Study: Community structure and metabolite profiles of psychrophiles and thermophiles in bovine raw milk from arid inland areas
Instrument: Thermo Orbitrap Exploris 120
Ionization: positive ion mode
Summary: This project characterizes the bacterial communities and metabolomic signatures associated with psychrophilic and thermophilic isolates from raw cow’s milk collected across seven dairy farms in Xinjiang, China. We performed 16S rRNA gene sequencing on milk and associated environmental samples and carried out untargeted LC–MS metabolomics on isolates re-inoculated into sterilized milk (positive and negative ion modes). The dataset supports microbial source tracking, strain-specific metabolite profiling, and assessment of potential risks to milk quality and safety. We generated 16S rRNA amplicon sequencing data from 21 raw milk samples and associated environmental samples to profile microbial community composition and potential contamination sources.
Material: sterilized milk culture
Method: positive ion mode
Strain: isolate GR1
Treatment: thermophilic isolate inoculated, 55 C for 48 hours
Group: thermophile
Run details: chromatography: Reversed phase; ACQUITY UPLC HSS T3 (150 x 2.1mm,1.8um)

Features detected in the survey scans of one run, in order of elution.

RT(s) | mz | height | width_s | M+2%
374 | 155.975 | 4.9e4 | 8 | -
374 | 251.150 | 2.2e5 | 2 | -
374 | 407.848 | 1.5e5 | 29 | -
374 | 424.378 | 1.2e5 | 2 | -
374 | 415.398 | 1.1e5 | 2 | -
374 | 667.512 | 7.3e4 | 6 | -
374 | 233.139 | 7.1e4 | 2 | -
374 | 385.350 | 7.1e4 | 30 | -
374 | 438.198 | 7.0e4 | 5 | -
374 | 543.121 | 6.6e4 | 7 | -
374 | 457.206 | 5.9e4 | 4 | -
374 | 345.132 | 8.7e4 | 4 | -
374 | 181.123 | 7.4e4 | 5 | -
374 | 201.973 | 5.4e4 | 2 | -
374 | 144.986 | 4.7e4 | 4 | -
374 | 763.603 | 4.6e4 | 3 | -
375 | 850.546 | 2.5e5 | 49 | -
375 | 293.137 | 1.3e5 | 2 | -
375 | 313.177 | 8.6e4 | 1 | -
375 | 103.956 | 8.2e4 | 22 | -
375 | 318.242 | 7.2e4 | 7 | -
375 | 902.555 | 6.8e4 | 2 | -
375 | 109.101 | 6.2e4 | 8 | -
375 | 503.109 | 5.8e4 | 8 | -
375 | 789.675 | 4.9e4 | 5 | -
375 | 414.240 | 1.2e5 | 2 | -
375 | 656.620 | 8.1e4 | 17 | -
375 | 325.238 | 3.0e5 | 2 | -
375 | 307.228 | 2.5e5 | 2 | -
375 | 111.117 | 1.7e5 | 2 | -
375 | 732.558 | 1.3e5 | 18 | -
375 | 391.166 | 1.1e5 | 3 | -
375 | 341.306 | 1.0e5 | 13 | -
375 | 392.255 | 7.7e4 | 2 | -
375 | 394.339 | 6.5e4 | 5 | -
375 | 289.294 | 6.4e4 | 4 | -
375 | 143.082 | 5.9e4 | 3 | -
375 | 116.962 | 5.6e4 | 2 | -
375 | 285.299 | 5.1e4 | 5 | -
375 | 127.112 | 2.3e5 | 2 | -
375 | 328.226 | 1.6e5 | 2 | -
375 | 369.183 | 1.5e5 | 2 | -
375 | 715.430 | 8.3e4 | 28 | -
375 | 955.549 | 8.1e4 | 11 | -
375 | 411.363 | 6.3e4 | 6 | -
375 | 144.066 | 5.6e4 | 1 | -
375 | 342.375 | 5.2e4 | 2 | -
375 | 353.270 | 5.0e4 | 4 | -
376 | 883.359 | 1.2e5 | 2 | -
376 | 851.549 | 1.2e5 | 29 | -
376 | 605.386 | 1.2e5 | 13 | -
376 | 600.433 | 8.5e4 | 4 | -
376 | 574.396 | 8.0e4 | 2 | -
376 | 235.170 | 6.1e4 | 16 | -
376 | 329.006 | 6.0e4 | 2 | -
376 | 553.511 | 5.8e4 | 6 | -
376 | 376.315 | 5.7e4 | 2 | -
376 | 189.081 | 5.6e4 | 1 | -
376 | 209.154 | 2.8e5 | 3 | -
376 | 359.242 | 1.2e5 | 4 | -
376 | 963.663 | 9.0e4 | 3 | -
376 | 302.270 | 6.9e4 | 3 | -
376 | 351.302 | 6.7e4 | 2 | -
376 | 540.449 | 6.7e4 | 7 | -
376 | 192.139 | 4.9e4 | 2 | -
376 | 482.334 | 1.1e5 | 2 | -
376 | 393.208 | 7.8e4 | 7 | -
376 | 704.580 | 5.4e4 | 8 | -
376 | 229.200 | 5.0e4 | 3 | -
376 | 904.567 | 4.9e4 | 2 | -
377 | 855.501 | 3.0e5 | 49 | -
377 | 985.645 | 2.7e5 | 2 | -
377 | 433.330 | 2.3e5 | 3 | -
377 | 104.107 | 7.4e4 | 15 | -
377 | 712.494 | 7.1e4 | 2 | -
377 | 456.443 | 6.8e4 | 2 | -
377 | 310.114 | 5.1e4 | 2 | -
377 | 263.238 | 8.7e4 | 4 | -
377 | 694.531 | 5.6e4 | 3 | -
377 | 355.288 | 4.8e4 | 3 | -
377 | 380.339 | 4.8e4 | 2 | -
377 | 429.090 | 2.2e5 | 13 | -
377 | 399.851 | 1.4e5 | 26 | -
377 | 299.259 | 1.3e5 | 11 | -
377 | 379.337 | 1.1e5 | 22 | -
377 | 145.986 | 7.2e4 | 6 | -
377 | 368.390 | 6.9e4 | 8 | -
378 | 834.523 | 2.7e5 | 45 | -
378 | 386.364 | 1.7e5 | 3 | -
378 | 321.242 | 7.7e4 | 6 | -
378 | 509.280 | 7.1e4 | 3 | -
378 | 186.981 | 5.3e4 | 1 | -
378 | 113.096 | 2.6e5 | 3 | -
378 | 280.264 | 2.6e5 | 3 | -
378 | 115.076 | 2.0e5 | 2 | -
378 | 440.319 | 1.4e5 | 3 | -
378 | 418.336 | 1.1e5 | 2 | -
378 | 320.257 | 9.7e4 | 5 | -
378 | 323.147 | 8.3e4 | 9 | -
378 | 817.653 | 7.6e4 | 17 | -
378 | 785.588 | 6.9e4 | 4 | -
378 | 313.239 | 6.9e4 | 3 | -
378 | 738.443 | 6.5e4 | 15 | -
378 | 455.353 | 6.5e4 | 3 | -
378 | 268.264 | 6.4e4 | 2 | -
378 | 950.575 | 6.3e4 | 2 | -
378 | 145.050 | 6.3e4 | 3 | -
378 | 802.689 | 1.5e5 | 48 | -
378 | 414.169 | 1.2e5 | 2 | -
378 | 129.091 | 9.5e4 | 3 | -
378 | 423.181 | 6.8e4 | 2 | -
378 | 390.299 | 6.2e4 | 4 | -
378 | 407.333 | 6.2e4 | 5 | -
378 | 644.495 | 5.3e4 | 3 | -
378 | 791.635 | 5.2e4 | 10 | -
378 | 391.246 | 2.1e5 | 3 | -
378 | 399.349 | 2.0e5 | 13 | -
378 | 392.186 | 1.2e5 | 2 | -
378 | 351.254 | 1.2e5 | 3 | -
378 | 443.389 | 7.6e4 | 6 | -
378 | 272.295 | 6.2e4 | 3 | -
379 | 447.100 | 2.5e5 | 15 | -
379 | 385.334 | 2.2e5 | 32 | -
379 | 197.154 | 1.5e5 | 3 | -
379 | 430.090 | 1.1e5 | 7 | -
379 | 113.035 | 7.8e4 | 4 | -
379 | 179.107 | 7.4e4 | 3 | -
379 | 401.347 | 6.6e4 | 3 | -
379 | 141.984 | 5.1e4 | 3 | -
379 | 340.286 | 9.6e4 | 1 | -
379 | 427.212 | 9.3e4 | 16 | -
379 | 835.668 | 7.9e4 | 23 | -
379 | 408.371 | 7.8e4 | 1 | -
379 | 369.265 | 7.6e4 | 3 | -
379 | 196.106 | 6.8e4 | 1 | -
379 | 702.508 | 6.7e4 | 6 | -
379 | 424.364 | 5.6e4 | 4 | -
379 | 299.063 | 5.5e4 | 3 | -
379 | 237.222 | 1.2e5 | 4 | -
379 | 398.387 | 9.4e4 | 17 | -
379 | 273.254 | 8.7e4 | 2 | -
379 | 733.561 | 4.8e4 | 4 | -
380 | 255.232 | 2.3e5 | 6 | -
380 | 564.464 | 1.9e5 | 3 | -
380 | 448.101 | 1.1e5 | 17 | -
380 | 229.143 | 8.8e4 | 3 | -
380 | 468.390 | 8.3e4 | 7 | -
380 | 230.248 | 8.1e4 | 11 | -
380 | 667.511 | 7.9e4 | 2 | -
380 | 774.641 | 6.7e4 | 1 | -
380 | 597.490 | 6.4e4 | 6 | -
380 | 841.592 | 6.1e4 | 4 | -
380 | 503.109 | 6.1e4 | 3 | -
380 | 193.159 | 5.6e4 | 5 | -
380 | 338.385 | 9.8e4 | 3 | -
380 | 561.396 | 9.4e4 | 7 | -
380 | 659.466 | 9.3e4 | 9 | -
380 | 339.368 | 9.3e4 | 4 | -
380 | 244.191 | 8.4e4 | 2 | -
380 | 380.339 | 6.9e4 | 3 | -
380 | 577.392 | 6.6e4 | 2 | -
380 | 109.101 | 5.2e4 | 2 | -
380 | 372.348 | 3.6e5 | 3 | -
380 | 856.505 | 1.6e5 | 47 | -
380 | 511.340 | 1.3e5 | 2 | -
380 | 407.368 | 1.2e5 | 9 | -
380 | 392.844 | 1.0e5 | 13 | -
380 | 771.517 | 9.5e4 | 7 | -
380 | 235.170 | 8.3e4 | 3 | -
380 | 101.054 | 8.3e4 | 2 | -
380 | 592.456 | 7.4e4 | 5 | -
380 | 310.311 | 6.1e4 | 2 | -
380 | 425.380 | 2.9e5 | 7 | -
380 | 532.356 | 1.5e5 | 22 | -
380 | 100.943 | 1.4e5 | 2 | -
380 | 332.223 | 1.4e5 | 2 | -
380 | 556.444 | 1.0e5 | 5 | -
380 | 150.027 | 5.2e4 | 1 | -
381 | 430.390 | 1.6e5 | 3 | -
381 | 470.707 | 1.1e5 | 2 | -
381 | 874.485 | 9.9e4 | 3 | -
381 | 591.499 | 8.8e4 | 6 | -
381 | 306.280 | 8.4e4 | 3 | -
381 | 852.503 | 7.7e4 | 2 | -
381 | 222.113 | 7.7e4 | 7 | -
381 | 249.185 | 7.6e4 | 3 | -
381 | 876.692 | 7.2e4 | 3 | -
381 | 229.200 | 6.3e4 | 2 | -
381 | 186.981 | 6.3e4 | 2 | -
381 | 561.490 | 6.0e4 | 4 | -
381 | 414.382 | 6.0e4 | 6 | -
381 | 584.454 | 3.4e5 | 2 | -
381 | 873.558 | 2.4e5 | 2 | -
381 | 969.396 | 2.1e5 | 2 | -
381 | 360.364 | 1.1e5 | 2 | -
381 | 530.336 | 9.3e4 | 11 | -
381 | 316.285 | 7.3e4 | 2 | -
381 | 454.294 | 7.1e4 | 5 | -
381 | 701.650 | 6.2e4 | 5 | -
381 | 671.438 | 6.1e4 | 2 | -
381 | 394.405 | 2.9e5 | 2 | -
381 | 303.305 | 1.6e5 | 13 | -
381 | 296.332 | 1.1e5 | 6 | -
381 | 337.237 | 8.3e4 | 2 | -
381 | 127.039 | 8.2e4 | 2 | -
381 | 512.417 | 7.9e4 | 7 | -
381 | 203.180 | 5.6e4 | 2 | -
382 | 177.164 | 1.7e5 | 7 | -
382 | 675.678 | 1.2e5 | 11 | -
382 | 711.285 | 1.1e5 | 2 | -
382 | 342.374 | 1.0e5 | 6 | -
382 | 717.445 | 9.8e4 | 10 | -
382 | 964.441 | 9.3e4 | 2 | -
382 | 293.212 | 7.0e4 | 10 | -
382 | 759.224 | 6.8e4 | 7 | -
382 | 411.363 | 6.8e4 | 5 | -
382 | 237.661 | 1.9e5 | 7 | -
382 | 123.092 | 1.1e5 | 8 | -
382 | 441.412 | 1.0e5 | 4 | -
382 | 397.270 | 9.3e4 | 2 | -
382 | 742.540 | 7.4e4 | 8 | -
382 | 240.233 | 7.0e4 | 7 | -
382 | 540.536 | 6.6e4 | 6 | -
382 | 706.329 | 1.1e5 | 2 | -
382 | 437.375 | 2.9e5 | 2 | -
382 | 297.243 | 2.3e5 | 3 | -
382 | 111.522 | 1.3e5 | 5 | -
382 | 191.144 | 1.2e5 | 2 | -
382 | 254.249 | 9.0e4 | 5 | -
382 | 606.389 | 5.3e4 | 2 | -
383 | 787.671 | 3.3e5 | 60 | -
383 | 392.342 | 2.0e5 | 21 | -
383 | 701.511 | 9.6e4 | 3 | -
383 | 816.281 | 7.4e4 | 1 | -
383 | 411.217 | 6.6e4 | 4 | -
383 | 241.178 | 2.8e5 | 2 | -
383 | 369.353 | 1.2e5 | 25 | -
383 | 468.313 | 1.2e5 | 2 | -
383 | 191.180 | 1.0e5 | 10 | -
383 | 667.511 | 1.0e5 | 1 | -
383 | 217.148 | 9.5e4 | 8 | -
383 | 438.268 | 9.4e4 | 8 | -
383 | 629.384 | 9.0e4 | 6 | -
383 | 623.306 | 9.0e4 | 1 | -
383 | 408.353 | 7.9e4 | 27 | -
383 | 478.245 | 7.7e4 | 1 | -
383 | 786.536 | 7.6e4 | 4 | -
383 | 539.289 | 7.0e4 | 2 | -
383 | 383.205 | 6.8e4 | 6 | -
383 | 281.248 | 6.3e4 | 4 | -
383 | 483.200 | 1.7e5 | 2 | -
383 | 946.781 | 1.4e5 | 5 | -
383 | 430.354 | 8.8e4 | 2 | -
383 | 425.291 | 8.8e4 | 8 | -
383 | 343.286 | 8.7e4 | 10 | -
383 | 231.125 | 7.3e4 | 6 | -
383 | 373.201 | 6.2e4 | 2 | -
383 | 316.285 | 5.4e4 | 2 | -
384 | 529.333 | 2.1e5 | 17 | -
384 | 339.373 | 1.3e5 | 12 | -
384 | 251.165 | 3.0e5 | 2 | -
384 | 219.196 | 2.0e5 | 3 | -
384 | 296.295 | 1.7e5 | 5 | -
384 | 104.107 | 1.2e5 | 8 | -
384 | 219.138 | 1.1e5 | 2 | -
384 | 242.285 | 7.8e4 | 3 | -
384 | 614.184 | 7.7e4 | 2 | -
384 | 223.170 | 7.3e4 | 5 | -
384 | 389.234 | 7.2e4 | 6 | -
384 | 376.204 | 5.9e4 | 2 | -
384 | 340.394 | 2.7e5 | 4 | -
384 | 397.344 | 1.6e5 | 2 | -
384 | 390.299 | 1.0e5 | 6 | -
384 | 720.549 | 8.7e4 | 3 | -
384 | 688.201 | 7.6e4 | 3 | -
384 | 540.449 | 7.0e4 | 4 | -
384 | 230.248 | 6.7e4 | 4 | -
384 | 997.772 | 5.3e4 | 3 | -
384 | 421.342 | 1.3e5 | 5 | -
384 | 487.299 | 9.6e4 | 4 | -
384 | 490.463 | 7.9e4 | 3 | -
385 | 556.445 | 8.4e4 | 2 | -
385 | 425.196 | 7.4e4 | 2 | -
385 | 531.367 | 6.6e4 | 3 | -
385 | 356.390 | 2.8e5 | 3 | -
385 | 192.085 | 1.1e5 | 3 | -
385 | 178.991 | 8.1e4 | 4 | -
385 | 338.385 | 6.6e4 | 2 | -
385 | 332.260 | 1.6e5 | 3 | -
385 | 282.280 | 1.2e5 | 9 | -
385 | 207.138 | 1.1e5 | 2 | -
385 | 145.986 | 9.2e4 | 7 | -
385 | 181.159 | 9.2e4 | 3 | -
385 | 355.071 | 8.1e4 | 3 | -
385 | 211.170 | 6.5e4 | 1 | -
386 | 269.212 | 1.7e5 | 3 | -
386 | 891.699 | 1.3e5 | 9 | -
386 | 487.093 | 1.2e5 | 4 | -
386 | 330.337 | 8.1e4 | 3 | -
386 | 251.201 | 3.3e5 | 3 | -
386 | 700.500 | 1.4e5 | 12 | -
386 | 289.155 | 1.1e5 | 2 | -
386 | 449.098 | 7.3e4 | 4 | -
386 | 392.288 | 7.1e4 | 3 | -
386 | 816.704 | 1.7e5 | 58 | -
386 | 878.701 | 1.2e5 | 29 | -
386 | 238.217 | 1.2e5 | 3 | -
386 | 960.796 | 1.0e5 | 4 | -
386 | 425.290 | 8.3e4 | 3 | -
386 | 671.430 | 7.3e4 | 1 | -
386 | 749.534 | 6.8e4 | 2 | -
387 | 475.347 | 1.3e5 | 21 | -
387 | 186.186 | 7.4e4 | 2 | -
387 | 468.385 | 3.2e5 | 3 | -
387 | 267.173 | 2.8e5 | 3 | -
387 | 330.099 | 2.7e5 | 2 | -
387 | 350.343 | 1.7e5 | 8 | -
387 | 703.576 | 1.5e5 | 45 | -
387 | 468.313 | 1.1e5 | 3 | -
387 | 385.349 | 7.4e4 | 5 | -
387 | 394.405 | 2.7e5 | 2 | -
387 | 363.374 | 2.5e5 | 4 | -
387 | 296.259 | 2.2e5 | 4 | -
387 | 579.529 | 1.6e5 | 22 | -
387 | 812.616 | 1.2e5 | 23 | -
387 | 364.378 | 1.1e5 | 2 | -
387 | 469.314 | 8.9e4 | 8 | -
387 | 835.667 | 8.5e4 | 5 | -
387 | 771.516 | 8.2e4 | 3 | -
387 | 446.331 | 7.1e4 | 1 | -
387 | 657.623 | 6.6e4 | 2 | -
387 | 318.241 | 2.3e5 | 4 | -
387 | 319.226 | 1.4e5 | 4 | -
387 | 772.586 | 1.0e5 | 17 | -
387 | 545.327 | 7.7e4 | 2 | -
387 | 137.108 | 6.7e4 | 7 | -
387 | 658.511 | 6.5e4 | 2 | -
388 | 222.099 | 2.6e5 | 3 | -
388 | 369.198 | 1.6e5 | 8 | -
388 | 461.270 | 1.6e5 | 5 | -
388 | 335.220 | 1.2e5 | 2 | -
388 | 702.508 | 9.6e4 | 11 | -
388 | 408.208 | 8.4e4 | 3 | -
388 | 341.306 | 7.6e4 | 6 | -
388 | 293.212 | 7.0e4 | 5 | -
388 | 281.107 | 1.2e5 | 4 | -
388 | 445.368 | 1.0e5 | 8 | -
388 | 321.243 | 9.2e4 | 4 | -
388 | 295.173 | 8.5e4 | 1 | -
388 | 565.201 | 8.2e4 | 4 | -
388 | 689.991 | 6.9e4 | 2 | -
388 | 406.330 | 2.7e5 | 44 | -
388 | 757.559 | 2.7e5 | 60 | -
388 | 289.108 | 2.0e5 | 7 | -
388 | 423.364 | 1.7e5 | 5 | -
388 | 679.419 | 1.5e5 | 2 | -
388 | 589.520 | 1.1e5 | 10 | -
388 | 560.522 | 1.0e5 | 21 | -
388 | 244.191 | 7.4e4 | 2 | -
388 | 815.641 | 7.1e4 | 19 | -
388 | 412.286 | 6.7e4 | 3 | -
389 | 792.367 | 3.0e5 | 2 | -
389 | 651.482 | 2.8e5 | 2 | -
389 | 327.160 | 1.9e5 | 8 | -
389 | 424.365 | 1.3e5 | 7 | -
389 | 601.518 | 1.1e5 | 23 | -
389 | 428.242 | 1.0e5 | 6 | -
389 | 386.328 | 9.6e4 | 4 | -
389 | 801.621 | 9.4e4 | 6 | -
389 | 299.062 | 9.2e4 | 5 | -
389 | 681.451 | 8.6e4 | 3 | -
389 | 253.217 | 8.5e4 | 3 | -
389 | 876.691 | 6.4e4 | 3 | -
389 | 797.323 | 2.5e5 | 3 | -
389 | 413.379 | 2.1e5 | 35 | -
389 | 441.374 | 1.3e5 | 5 | -
389 | 182.962 | 1.2e5 | 12 | -
389 | 394.287 | 9.9e4 | 5 | -
389 | 741.445 | 9.4e4 | 2 | -
389 | 224.989 | 7.7e4 | 3 | -
389 | 411.217 | 7.5e4 | 5 | -
389 | 260.593 | 2.7e5 | 8 | -
389 | 368.260 | 1.6e5 | 2 | -
389 | 851.549 | 1.3e5 | 12 | -
389 | 337.275 | 1.1e5 | 25 | -
389 | 658.475 | 1.0e5 | 4 | -
389 | 455.353 | 3.4e5 | 3 | -
389 | 559.519 | 2.6e5 | 21 | -
389 | 385.836 | 1.5e5 | 36 | -
389 | 123.092 | 1.1e5 | 5 | -
389 | 918.721 | 7.6e4 | 5 | -
389 | 734.572 | 6.9e4 | 3 | -
390 | 478.237 | 1.7e5 | 2 | -
390 | 495.346 | 1.7e5 | 3 | -
390 | 213.114 | 1.4e5 | 5 | -
390 | 450.205 | 1.4e5 | 2 | -
390 | 850.423 | 1.0e5 | 3 | -
390 | 540.536 | 8.2e4 | 1 | -
390 | 936.514 | 7.9e4 | 3 | -
390 | 323.147 | 7.9e4 | 3 | -
